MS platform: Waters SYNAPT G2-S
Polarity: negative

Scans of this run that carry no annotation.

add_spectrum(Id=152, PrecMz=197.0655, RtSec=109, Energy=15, peaks=[(99.0447,39),(111.0426,175),(136.0142,76),(137.0227,999),(138.0252,145),(154.0481,892),(155.0478,58),(155.0536,49),(164.9373,47),(169.0720,92),(170.0725,33),(197.0663,408)])

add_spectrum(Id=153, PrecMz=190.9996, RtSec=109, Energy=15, peaks=[(83.0504,77),(87.0057,99),(87.0097,48),(109.0301,74),(111.0089,77),(111.0444,999),(111.1445,88),(118.9579,48),(133.0160,60),(136.0150,45),(138.0293,48),(148.0380,236),(148.9617,71),(154.9947,60),(176.0426,116),(177.8194,71)])

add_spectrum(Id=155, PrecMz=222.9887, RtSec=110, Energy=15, peaks=[(86.0422,196),(104.8457,281),(107.0486,353),(109.9986,369),(125.0210,204),(136.9235,173),(138.0327,227),(143.1220,110),(143.1627,274),(148.0377,999),(150.0869,180),(162.0901,157),(171.8648,149),(177.0425,220),(177.9524,118),(180.9070,196),(181.0764,149),(182.0612,110),(183.1107,204),(194.0102,141),(197.0174,125)])

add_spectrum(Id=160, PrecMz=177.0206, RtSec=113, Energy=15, peaks=[(57.9107,247),(92.0217,156),(104.9447,348),(106.0294,329),(106.0655,156),(108.0437,349),(108.0484,323),(118.0261,229),(122.0344,687),(122.0624,165),(132.0448,513),(133.0104,211),(134.0603,367),(137.0227,238),(149.0472,293),(150.0536,128),(152.1628,156),(159.0332,999),(160.0387,742),(161.0438,586),(163.0266,385),(164.0309,394),(164.0457,266),(165.0328,293),(177.0229,147)])

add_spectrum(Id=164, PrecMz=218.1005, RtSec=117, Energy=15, peaks=[(93.0341,540),(94.0375,90),(95.0136,43),(123.0083,198),(124.0159,999),(125.0184,48),(137.0236,256),(138.0276,113),(139.0390,118),(146.0808,55)])

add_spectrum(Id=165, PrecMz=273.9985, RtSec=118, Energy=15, peaks=[(79.9569,105),(94.0364,30),(95.0124,75),(106.9802,207),(109.0644,46),(121.0283,116),(123.0084,113),(124.0065,999),(138.0297,54),(149.0620,35),(149.9886,56),(150.0320,36),(150.0546,180),(151.0610,76),(153.0575,60),(162.0315,39),(165.0535,30),(166.9983,96),(179.0201,37),(180.0397,113),(182.0194,221),(183.0564,34),(193.0467,72),(194.0429,70),(194.0497,73),(195.0280,45),(195.0639,198),(195.0839,36),(196.0500,33),(196.2393,69),(197.0432,275),(198.0462,30),(260.0560,123)])

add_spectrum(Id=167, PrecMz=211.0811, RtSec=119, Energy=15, peaks=[(77.0399,555),(79.9603,496),(93.0318,583),(115.9864,749),(136.0394,472),(142.0494,999),(146.0334,611),(147.0317,444),(168.0773,469),(170.0614,916),(182.0452,582),(198.0536,416)])

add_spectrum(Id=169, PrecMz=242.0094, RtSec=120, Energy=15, peaks=[(119.0491,39),(134.0603,61),(146.0230,31),(147.0311,372),(148.0345,37),(162.0544,999),(163.0576,117),(242.0093,84)])

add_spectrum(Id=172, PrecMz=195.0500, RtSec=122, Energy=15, peaks=[(93.0325,246),(94.0289,624),(107.0488,608),(109.0416,310),(119.0232,542),(121.0142,524),(122.0825,263),(123.0406,138),(123.0455,999),(124.0470,855),(125.0505,411),(132.8573,411),(134.0350,706),(135.0379,296),(135.0443,493),(136.0388,657),(137.0180,410),(137.0223,905),(138.0305,411),(138.0612,526),(151.0375,821),(151.0504,542),(151.0824,608),(152.0432,756),(153.0574,657),(161.0460,246),(163.0335,657),(165.0188,329),(180.0231,805)])

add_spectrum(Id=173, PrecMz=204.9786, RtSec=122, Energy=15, peaks=[(121.9982,67),(124.0510,36),(125.0247,70),(137.0224,843),(159.0308,34),(160.0332,55),(160.0381,102),(165.0387,39),(179.0194,289),(194.0425,999)])

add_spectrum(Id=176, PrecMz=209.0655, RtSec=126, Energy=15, peaks=[(67.0172,88),(70.0358,83),(78.9539,74),(80.0004,180),(81.0326,111),(104.0509,341),(107.0479,65),(109.1423,105),(123.0084,88),(125.0272,74),(125.0365,92),(126.0264,194),(128.0471,106),(131.0374,827),(132.0439,999),(132.0475,601),(133.0486,101),(135.0445,82),(136.0155,92),(137.0232,115),(139.0031,111),(141.0572,73),(147.0463,101),(151.0413,125),(153.0573,258),(179.0230,249),(191.0352,92),(193.0864,120),(194.0414,134),(209.0667,166)])

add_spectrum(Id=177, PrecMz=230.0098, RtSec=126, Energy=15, peaks=[(79.9567,119),(100.0772,79),(105.0341,51),(107.0499,999),(108.0194,34),(108.0451,162),(108.0536,89),(123.0803,44),(124.0394,54),(128.0703,30),(135.0461,45),(145.0615,50),(150.0548,74),(151.0385,189),(152.0354,62),(153.0566,40),(167.1179,88),(187.0056,81),(187.0102,39),(214.9613,49)])

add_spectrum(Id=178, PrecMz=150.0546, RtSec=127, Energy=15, peaks=[(66.3454,678),(67.0189,535),(93.8947,535),(148.0158,999)])

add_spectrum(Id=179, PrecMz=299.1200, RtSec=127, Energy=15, peaks=[(93.0336,61),(106.0417,36),(119.0497,767),(120.0531,71),(121.0286,84),(123.0441,34),(131.0498,65),(132.0558,67),(133.0647,51),(135.0443,58),(146.0613,45),(147.0441,101),(148.0754,479),(149.0231,301),(163.0392,77),(164.0466,309),(165.0190,67),(176.0704,999),(177.0722,66),(179.0686,40),(193.0121,300),(208.0347,319),(220.0590,105),(223.0583,304),(256.0260,42)])

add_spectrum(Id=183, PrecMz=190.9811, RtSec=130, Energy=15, peaks=[(79.9585,43),(81.0330,47),(81.9609,57),(108.0223,78),(109.0293,999),(110.0331,639),(111.0340,37),(111.0389,41),(150.0611,50),(179.0026,35),(190.9813,43)])

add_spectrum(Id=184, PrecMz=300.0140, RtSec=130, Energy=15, peaks=[(79.9546,115),(83.0127,102),(99.0077,276),(113.0231,327),(117.0477,133),(119.0505,395),(121.9996,113),(123.0448,483),(124.0054,152),(125.0236,318),(125.0594,488),(131.0487,133),(135.0462,192),(146.0359,97),(147.0093,121),(147.0423,172),(148.0744,186),(160.0169,121),(161.0458,146),(161.0584,183),(171.1104,141),(175.0405,219),(176.0710,999),(177.0761,190),(178.0256,148),(178.0519,150),(178.0595,198),(191.0356,102),(213.1204,163),(220.0062,102),(220.0590,243),(221.0448,314),(222.0483,98),(222.0747,265),(223.0574,573),(258.9616,99)])

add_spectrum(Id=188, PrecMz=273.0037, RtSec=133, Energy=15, peaks=[(108.0216,75),(119.0500,45),(121.0290,31),(133.0285,135),(134.0365,999),(135.0437,366),(136.0518,197),(149.0598,205),(151.0755,72),(178.0256,453),(179.0287,49),(193.0490,639),(194.0519,86),(195.0646,866),(196.0680,52)])

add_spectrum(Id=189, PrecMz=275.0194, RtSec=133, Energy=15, peaks=[(108.0209,74),(119.0496,50),(123.0456,32),(134.0364,75),(135.0440,320),(136.0522,249),(151.0755,90),(193.0500,35),(194.0520,44),(195.0644,999),(196.0679,97),(275.0197,223)])

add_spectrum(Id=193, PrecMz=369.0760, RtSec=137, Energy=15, peaks=[(82.0771,33),(85.0294,74),(93.0356,32),(99.0080,35),(101.0244,45),(109.0280,45),(113.0238,170),(115.0023,64),(117.0172,36),(123.0439,41),(125.0237,63),(133.0287,85),(134.0365,765),(135.0421,111),(137.0243,46),(146.0360,32),(149.0602,39),(151.0376,47),(178.0251,999),(179.0290,97),(193.0485,707),(194.0809,36),(195.0603,75),(195.0649,77),(203.0689,36),(217.0854,31),(221.0771,43),(227.0670,40),(289.0668,82),(293.0998,38),(312.1671,79),(322.2506,48),(369.0792,63)])

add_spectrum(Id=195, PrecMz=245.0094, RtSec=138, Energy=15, peaks=[(106.0418,162),(119.0495,432),(120.0535,48),(121.0652,999),(122.0686,78),(165.0541,520),(166.0577,80),(167.0332,51),(245.0094,213)])

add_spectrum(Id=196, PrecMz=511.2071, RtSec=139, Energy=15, peaks=[(87.0073,48),(93.0331,46),(99.0433,34),(101.0247,67),(113.0236,175),(123.0461,45),(133.0284,111),(161.0235,294),(162.0267,43),(163.0369,62),(165.0533,81),(191.0331,57),(202.9978,51),(205.1589,36),(217.0450,55),(218.9979,34),(225.0178,53),(245.0099,169),(261.1825,35),(268.9869,45),(277.0173,39),(290.0649,44),(291.1938,39),(333.1162,39),(334.9803,37),(335.0717,309),(335.1808,999),(336.1824,148),(337.1101,40),(337.1885,38),(337.1964,59),(349.0880,55),(369.2137,34),(393.0693,50),(399.0805,35),(511.2061,534)])

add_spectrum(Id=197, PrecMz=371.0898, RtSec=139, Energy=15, peaks=[(71.0126,94),(85.0289,206),(95.0126,41),(99.0079,43),(113.0221,140),(114.0274,35),(119.0498,89),(121.0295,115),(134.0356,148),(135.0444,389),(136.0515,474),(137.0545,44),(149.0594,170),(151.0746,161),(152.0787,48),(175.0231,49),(181.0463,52),(195.0643,999),(196.0682,129),(291.0849,31),(293.1211,31),(309.0919,46),(353.0847,42),(371.0908,266)])

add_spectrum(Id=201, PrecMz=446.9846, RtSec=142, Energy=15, peaks=[(79.9572,38),(80.9649,45),(132.0446,61),(211.9997,999),(213.0026,72),(213.9958,44)])

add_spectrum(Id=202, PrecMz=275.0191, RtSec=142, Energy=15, peaks=[(106.0402,80),(110.9906,58),(119.0479,65),(122.0360,51),(124.0358,82),(126.0136,63),(133.0277,150),(134.0334,274),(134.0373,473),(135.0377,263),(135.0431,999),(136.0522,307),(149.0605,225),(151.0746,501),(152.0760,56),(178.0257,353),(179.0220,50),(179.0287,279),(180.0421,53),(181.0184,63),(192.0450,90),(194.0521,400),(195.0650,968),(196.0285,56),(196.0685,49),(196.0758,88),(197.0309,70),(197.0816,97),(198.0358,63),(199.0422,56),(201.0768,51),(213.0555,75),(230.0512,51),(231.1142,94),(258.7666,53),(275.0180,160)])

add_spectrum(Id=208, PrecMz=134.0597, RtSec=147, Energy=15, peaks=[(132.0490,999)])

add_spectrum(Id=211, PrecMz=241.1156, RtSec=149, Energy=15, peaks=[(84.0452,69),(101.0714,33),(109.0396,221),(118.0282,185),(123.0440,35),(127.0500,659),(128.0342,215),(128.0531,40),(134.0596,67),(145.0603,911),(146.0622,60),(147.0308,612),(162.0542,999),(163.0571,109),(165.0548,128)])

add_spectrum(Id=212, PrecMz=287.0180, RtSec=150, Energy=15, peaks=[(109.0291,51),(122.0358,123),(135.0437,254),(137.0595,80),(163.0744,698),(164.0759,31),(164.0808,46),(165.0532,50),(189.0530,43),(194.0546,31),(207.0631,999),(208.0671,142),(209.0786,576),(210.0810,61),(287.0175,156)])

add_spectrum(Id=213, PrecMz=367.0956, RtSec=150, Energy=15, peaks=[(85.0294,44),(93.0336,150),(111.0432,57),(134.0358,327),(137.0221,31),(145.0597,31),(173.0435,432),(174.0466,48),(178.0246,41),(191.0533,999),(192.0560,51),(193.0480,229),(194.0526,39)])

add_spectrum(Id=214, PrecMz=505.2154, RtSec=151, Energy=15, peaks=[(87.0460,43),(95.0134,89),(145.0574,48),(146.0330,60),(150.0532,271),(150.0628,43),(153.0155,58),(155.0117,61),(176.0661,51),(178.0487,52),(194.9581,54),(195.0654,86),(200.9404,66),(206.0783,45),(207.0444,46),(212.0010,54),(230.0047,85),(230.0099,98),(232.9739,51),(243.9994,60),(245.1871,126),(251.0622,48),(261.0716,73),(283.0515,64),(287.0458,66),(302.1100,145),(307.1181,63),(308.1445,76),(329.0815,82),(331.0766,43),(333.1636,999),(357.0609,49),(390.0835,51),(407.1907,55),(433.0876,54),(463.0366,55)])

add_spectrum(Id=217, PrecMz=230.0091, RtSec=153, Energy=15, peaks=[(107.0362,87),(108.0444,192),(150.0544,999),(151.0380,151),(151.0575,125),(230.0082,36)])

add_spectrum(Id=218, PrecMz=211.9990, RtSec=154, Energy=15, peaks=[(104.0502,79),(115.0744,44),(130.0873,133),(131.0383,181),(132.0438,999),(132.0470,521),(133.0424,43),(133.0471,91),(134.0049,457),(143.0686,37),(150.0009,53),(165.0018,34),(167.9580,34),(211.9987,169)])

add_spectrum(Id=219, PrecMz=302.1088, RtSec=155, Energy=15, peaks=[(108.0211,107),(123.0441,460),(123.0490,187),(124.0072,138),(126.0532,119),(128.0331,207),(133.0624,111),(135.0449,165),(135.1178,138),(148.0532,172),(149.0631,149),(152.0674,134),(156.0562,138),(159.0419,161),(165.0525,107),(169.0881,122),(173.0612,165),(174.0458,168),(175.0405,124),(176.0427,180),(177.0508,111),(187.0564,122),(192.0407,157),(193.0487,394),(204.0702,107),(221.0791,145),(222.0816,145),(222.1088,999),(223.0560,295),(225.1102,126),(229.0478,122),(230.0141,130),(240.9287,111),(242.0567,134),(257.0114,126),(290.0402,253)])

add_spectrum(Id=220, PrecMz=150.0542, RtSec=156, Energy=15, peaks=[(79.0207,567),(81.0339,999),(93.0323,571),(108.0208,339),(109.0293,375)])

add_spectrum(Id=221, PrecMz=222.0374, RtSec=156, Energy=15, peaks=[(101.9242,193),(108.0458,290),(109.0287,204),(119.0501,266),(119.0556,191),(121.0284,365),(123.0402,505),(131.0350,290),(133.0647,322),(137.0509,226),(138.0328,655),(146.0573,619),(146.0636,272),(147.8867,161),(149.0221,161),(157.0861,279),(161.0578,999),(169.0748,172),(178.0848,258),(178.0910,161),(209.0573,354)])

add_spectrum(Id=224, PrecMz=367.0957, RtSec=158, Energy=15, peaks=[(85.0305,39),(93.0340,251),(111.0457,93),(121.0266,58),(123.0431,52),(133.0273,38),(134.0356,439),(135.0431,61),(145.0284,79),(146.0358,66),(147.0411,37),(149.0204,35),(149.0592,94),(151.0743,78),(159.0453,90),(160.0511,50),(161.0592,65),(165.0552,31),(173.0432,348),(174.0485,50),(175.0364,57),(187.0370,67),(191.0562,63),(192.9919,31),(193.0479,943),(194.0525,93),(206.8768,45),(214.1061,44),(246.1087,52),(288.1190,999),(289.1231,84),(290.1226,34),(321.0541,43),(367.0922,69)])

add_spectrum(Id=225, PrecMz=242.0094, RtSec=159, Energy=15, peaks=[(92.9121,38),(109.0394,74),(114.0910,90),(119.0485,124),(119.0691,54),(121.0302,49),(122.0364,193),(123.0450,54),(127.0522,89),(129.0331,48),(134.0627,32),(136.0469,32),(136.0744,52),(139.0398,59),(146.0307,33),(147.0305,999),(148.0338,65),(160.0403,37),(161.0940,32),(162.0539,538),(163.0568,96),(163.0672,41),(164.0486,33),(164.1073,32),(165.0549,704),(165.0608,102),(165.0918,32),(166.0573,124),(181.1335,85),(187.0779,46),(187.0969,32),(194.8192,48),(199.1349,36),(225.1164,43),(226.9879,35),(242.0082,200)])

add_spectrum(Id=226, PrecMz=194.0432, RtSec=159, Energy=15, peaks=[(85.0278,333),(108.0439,999),(135.0807,395),(145.0259,395),(152.9983,416),(177.0186,583),(178.9729,312)])

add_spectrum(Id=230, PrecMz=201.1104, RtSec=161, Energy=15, peaks=[(108.0216,100),(122.0362,211),(123.0444,999),(124.0479,75),(188.0463,93)])

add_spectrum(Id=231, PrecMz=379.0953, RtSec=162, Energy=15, peaks=[(85.0293,93),(96.9568,34),(103.8786,34),(111.0089,38),(113.0223,48),(113.0342,64),(114.0283,59),(118.0292,40),(146.0385,34),(147.0428,75),(159.0421,109),(160.0497,390),(161.0583,216),(173.0226,100),(175.0780,38),(179.0298,44),(180.0418,34),(180.9653,76),(188.0452,468),(193.1161,50),(199.0636,35),(203.0678,999),(204.0725,352),(233.1146,56),(239.0630,43),(243.1340,67),(255.0671,63),(274.0282,45),(277.1528,65),(298.0661,38),(299.1343,94),(321.1513,35),(335.0212,69),(343.1251,277),(345.1252,45),(363.0509,41)])

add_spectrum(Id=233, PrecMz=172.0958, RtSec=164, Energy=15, peaks=[(93.0354,172),(94.0306,272),(102.9716,312),(130.0858,232),(147.0452,999)])
